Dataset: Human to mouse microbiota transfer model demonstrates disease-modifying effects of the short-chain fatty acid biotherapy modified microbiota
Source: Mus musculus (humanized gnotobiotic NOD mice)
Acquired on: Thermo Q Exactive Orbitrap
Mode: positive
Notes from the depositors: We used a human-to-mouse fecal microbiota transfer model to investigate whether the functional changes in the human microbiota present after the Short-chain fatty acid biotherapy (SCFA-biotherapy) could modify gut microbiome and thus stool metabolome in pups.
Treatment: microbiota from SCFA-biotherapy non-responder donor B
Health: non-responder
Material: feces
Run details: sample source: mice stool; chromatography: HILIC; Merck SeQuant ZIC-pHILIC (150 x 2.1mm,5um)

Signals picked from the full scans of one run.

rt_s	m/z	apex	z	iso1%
496	287.070	1.6e6	-	-
496	254.114	1.5e6	-	-
496	369.141	1.4e6	-	-
496	247.129	1.3e6	-	-
497	216.087	4.7e6	-	-
497	133.097	3.2e6	-	-
497	151.039	1.4e6	-	-
498	273.109	2.1e6	-	-
498	222.099	1.7e6	-	-
499	295.151	2.1e6	-	-
499	258.080	1.3e6	-	-
500	401.098	2.0e6	-	-
500	301.176	1.7e6	-	-
500	201.077	1.6e6	-	-
500	506.307	1.5e6	-	-
501	352.199	2.9e6	1	27
501	307.202	1.8e6	-	-
501	240.135	1.4e6	-	-
502	284.112	4.7e6	-	-
502	182.118	2.2e6	-	-
502	159.066	1.5e6	-	-
502	407.192	1.3e6	-	-
502	453.192	1.2e6	-	-
503	311.103	5.3e6	-	-
503	278.161	2.7e6	-	-
503	200.104	2.7e6	-	-
503	319.202	2.3e6	-	-
503	298.142	1.9e6	-	-
503	282.133	5.3e6	-	-
503	246.134	4.8e6	-	-
503	282.120	3.1e6	-	-
503	218.093	3.0e6	-	-
503	302.160	1.3e6	-	-
503	286.161	1.3e6	-	-
504	276.145	5.3e6	-	-
504	306.098	1.5e6	-	-
504	187.061	1.4e6	-	-
504	302.137	1.3e6	-	-
504	369.141	1.2e6	-	-
505	300.106	4.0e6	-	-
